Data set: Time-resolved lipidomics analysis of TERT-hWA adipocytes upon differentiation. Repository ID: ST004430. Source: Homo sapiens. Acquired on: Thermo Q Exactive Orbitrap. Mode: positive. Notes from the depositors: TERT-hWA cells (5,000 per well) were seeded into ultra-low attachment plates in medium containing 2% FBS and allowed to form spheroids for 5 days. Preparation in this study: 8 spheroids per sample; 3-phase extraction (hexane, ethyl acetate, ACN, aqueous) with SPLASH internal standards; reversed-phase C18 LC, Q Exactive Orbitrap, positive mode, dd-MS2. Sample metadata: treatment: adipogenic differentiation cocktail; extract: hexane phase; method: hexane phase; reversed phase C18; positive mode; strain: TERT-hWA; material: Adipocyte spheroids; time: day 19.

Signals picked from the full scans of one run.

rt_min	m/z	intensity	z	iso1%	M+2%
22.59	272.2587	5.7e4	-	-	-
22.59	368.2649	4.7e4	-	-	-
22.64	892.8341	1.5e5	1	68	-
22.64	371.8852	4.9e4	-	-	-
22.64	308.2074	4.7e4	-	-	-
22.68	422.3268	1.1e5	-	-	-
22.73	431.9179	7.9e4	-	-	-
22.82	558.8577	1.2e5	-	-	-
22.86	363.9301	8.0e4	-	-	-
22.91	577.5396	8.5e4	-	-	-
22.91	866.8182	6.2e4	-	-	-
22.95	963.8374	2.2e5	1	73	-
22.95	515.8926	1.5e5	-	-	-
22.95	434.7810	5.3e4	-	-	-
22.95	372.1365	4.3e4	-	-	-
23.00	836.8089	7.6e4	-	-	-
23.00	841.7637	6.5e4	-	-	-
23.00	631.8105	4.8e4	-	-	-
23.04	328.2485	5.1e4	-	-	-
23.04	258.1706	4.7e4	-	-	-
23.09	351.0997	1.6e5	-	-	-
23.09	374.0635	7.7e4	-	-	-
23.09	381.3412	5.4e4	-	-	-
23.09	278.1319	5.1e4	-	-	-
23.09	289.1777	4.5e4	-	-	-
23.14	953.7950	1.5e5	1	59	-
23.14	563.8223	6.0e4	-	-	-
23.14	499.9055	5.9e4	-	-	-
23.14	327.1786	4.1e4	-	-	-
23.18	385.2923	4.5e4	-	-	-
23.23	462.1473	5.9e4	-	-	-
23.27	546.8321	1.6e5	-	-	-
23.27	430.2443	1.1e5	-	-	-
23.27	304.3003	4.6e4	-	-	-
23.27	355.2894	4.6e4	-	-	-
23.27	341.2672	4.4e4	-	-	-
23.32	422.2904	4.9e4	-	-	-
23.32	284.2223	3.9e4	-	-	-
23.37	359.2052	5.6e4	-	-	-
23.37	429.3196	5.1e4	-	-	-
